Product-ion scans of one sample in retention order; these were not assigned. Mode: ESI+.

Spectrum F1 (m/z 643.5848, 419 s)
433.3015|4%
408.3054|6%
407.2887|6%
393.3019|6%
392.3088|17%
391.3026|37%
368.7923|4%
229.0014|4%
189.0193|4%
172.0127|14%
171.0149|100%
157.0010|10%
155.0183|24%
154.0182|5%
153.0051|20%
139.0105|4%
137.0077|29%
121.0105|17%

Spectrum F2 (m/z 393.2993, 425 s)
393.2978|100%
377.8024|3%
368.7933|4%
368.2927|20%
359.7819|10%
359.2790|11%
352.4166|3%
350.2858|3%
317.1547|3%
300.8199|5%
281.1771|7%
242.1557|9%
233.1397|4%
221.1574|4%
214.1281|5%
202.0935|6%
155.0610|5%

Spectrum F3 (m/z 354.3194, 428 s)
332.2971|25%
331.3027|33%
315.3120|18%
313.2886|59%
312.3587|29%
295.2802|24%
267.2376|22%
255.2190|17%
148.0930|18%
147.0804|30%
135.1022|17%
131.0832|31%
117.0723|100%
113.0773|24%
111.0667|23%
109.1030|23%
99.0623|32%
97.0426|26%

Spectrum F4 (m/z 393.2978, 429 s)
393.2987|100%
368.7988|6%
368.2903|19%
359.2799|8%
351.0744|6%
350.2810|7%
341.2841|8%
341.1852|5%
291.2027|7%
282.1695|5%
281.1729|11%
225.1408|6%
200.1578|4%

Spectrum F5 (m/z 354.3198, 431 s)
331.3043|38%
313.2982|31%
312.3722|29%
296.2833|14%
295.2776|21%
293.2573|14%
289.2590|17%
267.2452|12%
147.0771|13%
131.0844|28%
117.0717|88%
115.0529|26%
113.0701|32%
111.0649|31%
109.1045|13%
101.0368|12%
99.0603|100%
97.0450|25%

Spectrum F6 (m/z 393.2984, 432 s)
393.2961|100%
369.2844|4%
368.7855|7%
368.2905|6%
359.7828|3%
359.2711|15%
290.1215|4%
281.1798|15%
251.1669|7%
242.1612|4%
233.1371|9%
150.0228|5%

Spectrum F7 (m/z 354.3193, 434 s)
331.2950|69%
314.3036|30%
313.2926|86%
312.3618|25%
253.2398|19%
161.1030|19%
147.0818|53%
135.0795|24%
131.0856|48%
121.0648|21%
117.0709|100%
113.0750|21%
100.0673|25%
99.0642|92%
98.0548|25%
97.1004|22%
97.0449|32%
85.0428|21%

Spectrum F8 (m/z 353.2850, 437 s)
331.3076|41%
314.2873|20%
313.2975|71%
312.3542|33%
295.2807|38%
148.0852|22%
147.0834|63%
145.1038|28%
135.0765|37%
131.0877|45%
117.0732|62%
115.0559|19%
113.0699|16%
111.0614|49%
101.0378|35%
99.0618|100%
98.0507|16%
97.0431|70%

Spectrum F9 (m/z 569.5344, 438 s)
569.5284|100%
567.4398|5%
566.3693|6%
553.5128|3%
552.5599|4%
551.5304|6%
318.2460|5%
317.2568|12%
313.2980|5%
284.2907|4%
113.0779|3%

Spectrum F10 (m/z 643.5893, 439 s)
641.4772|12%
433.2902|11%
407.2857|10%
393.3080|15%
392.3127|33%
391.3022|96%
389.2952|8%
173.0083|9%
172.0121|11%
171.0132|100%
156.9995|9%
156.0204|9%
155.0192|36%
153.0020|28%
139.0108|12%
137.0104|42%
121.0103|18%
118.9956|11%

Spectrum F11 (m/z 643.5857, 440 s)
434.3029|14%
433.3000|10%
407.3186|8%
393.2934|8%
392.3029|21%
391.3084|82%
373.2974|14%
247.0221|10%
194.9874|8%
173.0131|18%
172.0118|21%
171.0144|100%
156.0219|12%
155.0210|43%
153.0021|50%
138.0081|13%
137.0089|36%
121.0104|19%

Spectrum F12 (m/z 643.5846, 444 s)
433.3015|15%
407.3078|10%
393.2929|7%
392.3098|22%
391.3082|72%
373.2851|7%
360.3228|5%
173.0025|14%
172.0132|15%
171.0137|100%
156.9981|6%
155.0231|24%
154.0069|6%
153.0016|27%
139.0129|6%
137.0083|20%
123.0044|11%
121.0128|22%

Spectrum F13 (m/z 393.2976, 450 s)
393.3018|100%
368.7858|5%
368.2987|6%
281.1732|12%
242.1480|15%
224.1279|7%

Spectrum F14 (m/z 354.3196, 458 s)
331.3076|23%
314.2881|14%
313.2886|68%
312.3703|54%
296.2903|14%
295.2819|32%
271.2690|23%
147.0857|48%
135.0785|14%
131.0851|36%
117.0708|79%
115.0652|12%
114.0671|13%
113.0785|34%
101.0414|36%
99.0588|100%
97.0470|39%
85.0529|23%

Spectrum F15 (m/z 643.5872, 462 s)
643.5836|10%
641.4622|29%
640.9207|17%
640.4037|26%
617.4053|11%
434.3013|13%
433.3075|16%
393.3077|11%
392.3092|23%
391.3055|56%
389.2959|10%
173.0150|10%
171.0145|100%
157.0024|19%
155.0212|28%
153.0025|40%
137.0069|16%
121.0120|24%

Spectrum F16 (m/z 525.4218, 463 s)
525.4249|100%
523.4405|3%
522.5791|11%
511.3858|5%
509.4082|22%
508.4231|24%
507.4146|77%
440.3215|7%
439.3250|7%
383.3374|6%
382.3338|12%
381.3308|65%
295.2846|5%
273.1221|4%
271.1345|14%
239.1083|3%
171.0144|13%
137.0184|3%

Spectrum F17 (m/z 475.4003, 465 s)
473.3178|18%
461.4274|9%
392.3109|15%
391.3113|34%
239.1165|11%
229.0110|9%
205.1024|6%
194.9987|6%
173.0033|9%
172.0182|18%
171.0144|100%
157.0086|9%
156.0153|7%
155.0165|39%
154.0119|6%
153.0046|41%
137.0083|15%
121.0178|9%

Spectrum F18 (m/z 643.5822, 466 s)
641.4303|21%
640.9103|42%
640.4099|27%
617.8997|8%
617.4023|9%
434.3062|9%
433.3054|17%
392.3091|21%
391.3045|38%
301.0938|8%
281.1055|13%
213.0125|9%
172.0142|12%
171.0148|100%
155.0197|21%
153.0023|21%
137.0096|22%
121.0123|20%

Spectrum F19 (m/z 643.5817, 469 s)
641.4880|26%
640.9206|17%
640.4073|21%
434.2997|22%
433.3086|44%
392.3272|30%
391.3065|48%
247.0097|15%
229.0037|14%
213.0051|19%
189.0199|19%
172.0179|17%
171.0132|100%
156.9981|15%
155.0195|48%
153.0076|22%
137.0107|24%
121.0121|25%

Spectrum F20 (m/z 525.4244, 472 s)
525.4242|100%
523.5916|4%
522.6048|4%
511.4052|4%
510.4226|9%
509.4010|23%
508.4209|26%
507.4159|61%
440.3029|5%
439.3232|4%
383.3284|7%
382.3288|24%
381.3323|57%
272.1335|5%
271.1312|16%
171.0110|7%
155.0105|4%
153.0007|6%

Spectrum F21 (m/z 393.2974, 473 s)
393.2970|100%
354.3679|9%
282.1743|6%
281.1800|11%
149.0228|7%

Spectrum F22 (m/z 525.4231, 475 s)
525.4279|100%
523.6048|4%
522.6096|8%
510.4001|8%
509.4094|27%
508.4176|35%
507.4187|58%
440.3216|12%
439.3301|7%
383.3309|8%
382.3310|20%
381.3309|78%
283.2738|4%
272.1273|4%
271.1355|13%
171.0152|6%
155.0122|4%
153.0020|4%

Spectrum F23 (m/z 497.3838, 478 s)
497.3808|35%
476.3945|18%
475.3996|24%
393.2952|14%
392.3118|15%
391.3047|12%
390.3800|8%
381.3267|12%
239.1181|21%
172.0181|15%
171.0145|100%
157.0169|11%
156.0128|10%
155.0182|18%
154.0068|11%
153.0044|25%
137.0089|23%
121.0142|17%

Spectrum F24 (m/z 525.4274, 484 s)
525.4244|100%
523.6024|5%
523.4717|3%
522.5886|6%
510.3904|9%
509.4065|24%
508.4118|27%
507.4138|66%
482.2902|9%
481.2839|18%
439.3196|9%
383.3269|4%
382.3364|20%
381.3316|71%
272.1353|4%
271.1319|19%
171.0170|8%
137.0055|7%

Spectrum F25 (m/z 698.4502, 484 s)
698.4518|100%
696.5421|4%
696.3648|4%
695.5690|5%
694.8496|3%
692.3126|3%
617.9154|2%
575.3408|2%
535.2938|3%
533.3002|2%
417.2351|4%
393.2981|7%
360.3180|4%
319.2419|3%
279.1096|2%
261.1695|2%
87.0431|3%

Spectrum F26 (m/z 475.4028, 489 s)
475.3989|19%
473.4309|7%
473.2944|9%
471.3398|6%
392.3141|9%
391.3093|26%
281.0964|6%
239.1075|7%
172.0120|21%
171.0151|100%
163.1158|7%
157.0181|6%
155.0216|23%
154.0066|5%
153.0070|18%
137.0104|14%
122.0150|9%
121.0105|19%

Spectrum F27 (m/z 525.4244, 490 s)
525.4268|100%
523.5977|6%
523.4420|3%
523.3165|3%
522.5944|12%
510.3844|6%
509.4081|18%
508.4197|22%
507.4215|59%
440.3179|3%
439.3221|13%
383.3322|4%
382.3351|17%
381.3313|70%
272.1456|3%
271.1313|14%
171.0184|7%
155.0253|3%

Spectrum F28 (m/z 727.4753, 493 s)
727.4725|100%
725.5143|5%
724.6030|4%
723.8748|3%
723.5157|2%
709.5033|2%
687.4521|2%
686.4393|2%
685.4377|7%
559.8019|2%
477.7995|2%
457.2930|2%
399.2484|2%
291.2079|2%
286.2110|2%
255.1563|3%
254.0913|2%
172.1011|3%

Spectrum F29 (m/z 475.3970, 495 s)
475.3977|41%
473.3113|10%
472.3651|11%
434.2834|10%
408.3053|9%
407.2964|10%
393.3109|15%
391.3049|42%
223.1184|11%
205.1073|12%
173.0063|10%
172.0173|10%
171.0160|100%
157.0012|16%
155.0183|52%
153.0043|44%
137.0068|22%
121.0139|18%

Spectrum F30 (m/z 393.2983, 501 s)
393.2974|100%
352.3896|3%
281.1792|13%

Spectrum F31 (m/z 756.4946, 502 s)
756.4918|100%
754.7429|2%
754.4927|3%
754.1944|2%
753.6552|2%
724.4656|2%
675.4675|2%
670.4359|3%
417.2606|3%
341.1855|3%
279.2093|4%
261.1821|5%
258.1747|3%
233.1837|2%
229.1492|3%
191.1107|2%
87.0394|3%

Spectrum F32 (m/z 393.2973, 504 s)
393.2958|100%
391.2178|4%
281.1702|13%

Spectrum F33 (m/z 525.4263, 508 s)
525.4265|100%
523.5969|11%
522.5973|14%
511.3813|4%
510.4087|8%
509.4061|17%
508.4158|20%
507.4221|60%
439.3447|4%
384.3391|5%
383.3339|12%
382.3325|22%
381.3289|83%
272.1302|5%
271.1309|15%
171.0092|6%
155.0186|6%

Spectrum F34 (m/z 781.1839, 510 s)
781.1840|100%
361.0307|5%
360.0395|6%
359.0309|7%
357.0703|10%
356.0645|8%
355.0684|10%
301.0634|4%
300.0648|7%
299.0645|10%
287.0112|4%
286.0135|6%
285.0132|10%
281.0554|3%
268.9937|4%
267.0038|5%
225.0475|7%
167.0547|4%

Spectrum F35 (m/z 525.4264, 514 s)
525.4227|100%
523.6080|7%
523.2433|6%
522.5885|24%
511.3815|7%
510.3919|8%
509.4069|15%
508.4146|25%
507.4209|71%
439.3220|13%
383.3230|8%
382.3311|36%
381.3313|90%
273.1503|5%
272.1457|5%
271.1304|20%
171.0111|6%
155.0267|5%

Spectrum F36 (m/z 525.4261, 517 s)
525.4264|96%
523.6024|9%
522.6007|15%
510.4176|5%
509.4039|26%
508.4178|28%
507.4156|68%
440.3136|4%
439.3135|12%
384.3128|4%
383.3316|7%
382.3309|39%
381.3349|100%
271.1373|14%
187.0326|7%
172.0190|7%
171.0117|6%
121.0126|3%

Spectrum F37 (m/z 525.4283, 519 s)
525.4285|100%
523.5960|6%
522.5974|9%
510.3956|6%
509.4098|11%
508.4221|19%
507.4163|61%
439.3094|6%
383.3292|6%
382.3369|46%
381.3364|80%
283.2686|3%
273.1278|3%
272.1289|4%
271.1314|19%
171.0083|4%
155.0214|4%
153.0044|4%

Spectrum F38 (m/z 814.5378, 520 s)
814.5363|100%
812.5972|13%
812.0428|8%
811.6178|12%
811.3044|4%
650.4076|3%
603.4858|8%
602.4802|7%
601.4896|24%
554.3258|6%

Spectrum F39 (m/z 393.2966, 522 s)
393.2958|100%
390.2607|5%
281.1606|12%

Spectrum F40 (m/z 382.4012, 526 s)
382.4066|100%
340.4081|3%

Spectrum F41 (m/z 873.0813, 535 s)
873.0774|100%
871.3660|2%
871.0789|4%
870.6120|3%
870.1078|5%
649.4289|3%
533.3530|4%
261.1635|4%
258.1498|2%
229.1656|3%
203.1305|3%

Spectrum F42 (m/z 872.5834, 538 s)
872.5770|100%
870.6157|12%
870.0839|10%
792.4958|5%

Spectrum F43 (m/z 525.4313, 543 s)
525.4280|100%
523.6138|4%
522.6046|11%
511.4049|4%
510.4062|11%
509.4127|32%
508.4226|25%
507.4171|47%
440.3183|5%
383.3315|13%
382.3456|13%
381.3306|77%
273.1392|5%
272.1394|5%
271.1276|21%
171.0104|8%
155.0200|7%
153.0090|4%

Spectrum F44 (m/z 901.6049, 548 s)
901.6052|100%
899.3691|9%
899.1174|19%
898.8765|34%
898.6273|23%
898.3887|32%
898.1301|12%
897.8739|8%
894.4114|4%
880.2517|4%
728.1864|4%
409.7878|4%
358.2576|4%
336.9887|4%
331.2104|4%
322.9572|4%
228.8189|4%
200.1373|4%

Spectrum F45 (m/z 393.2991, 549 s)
393.2978|100%
347.2500|6%
281.1779|14%

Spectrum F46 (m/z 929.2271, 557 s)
929.2189|100%
927.6370|20%
927.3833|32%
927.1092|20%
926.8727|33%
908.1118|29%
907.6124|22%
705.9935|16%
360.0446|16%
359.0246|17%
357.0704|21%
356.0653|18%
355.0776|18%
299.0401|11%
287.0115|14%
285.0114|16%
267.9863|14%
225.0485|13%

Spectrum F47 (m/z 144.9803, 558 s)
131.9594|15%
123.9629|42%
122.9647|4%
121.9645|100%
105.9495|7%
103.9523|31%

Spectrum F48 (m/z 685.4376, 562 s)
685.7629|3%
685.4361|100%

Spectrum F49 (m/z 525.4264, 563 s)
525.4244|100%
523.6046|7%
522.6051|11%
510.4087|9%
509.4016|12%
508.4106|24%
507.4204|47%
493.5012|5%
440.3060|5%
439.3110|11%
384.3355|3%
383.3375|6%
382.3350|22%
381.3291|51%
273.1373|3%
272.1279|9%
271.1347|21%
171.0234|6%

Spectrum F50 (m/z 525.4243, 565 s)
525.4219|100%
523.5875|4%
522.5867|13%
510.3934|5%
509.4062|10%
508.4190|24%
507.4183|60%
440.3290|7%
439.3115|6%
383.3332|6%
382.3363|10%
381.3330|52%
297.1054|4%
273.1313|7%
272.1421|3%
271.1377|15%
171.0085|5%
153.0040|6%

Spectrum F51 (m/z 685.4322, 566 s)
685.4404|100%
668.9021|5%
211.1210|4%
123.0457|4%

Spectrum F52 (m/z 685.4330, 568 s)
685.4348|100%
683.5186|3%
667.5414|3%
523.3969|3%
211.1294|2%
171.0142|4%

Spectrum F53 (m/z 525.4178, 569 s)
525.4236|100%
523.5985|9%
523.3382|3%
522.5959|8%
510.3993|7%
509.4030|32%
508.4157|33%
507.4121|56%
440.3054|3%
439.3129|10%
383.3319|5%
382.3301|15%
381.3312|89%
272.1185|6%
271.1330|14%
172.0122|4%
153.0086|6%
117.0858|4%

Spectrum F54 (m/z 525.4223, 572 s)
525.4233|100%
523.6085|9%
522.5922|9%
511.3889|3%
510.3970|10%
509.4065|14%
508.4173|29%
507.4167|67%
441.8109|4%
439.3247|6%
384.3315|3%
382.3326|22%
381.3260|54%
320.8564|5%
272.1222|6%
271.1308|30%
184.8913|5%
171.0104|4%

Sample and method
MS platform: micrOTOF-Q II
Run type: pooled QC
Dataset: Marine Actinos including LomC and Lym standards
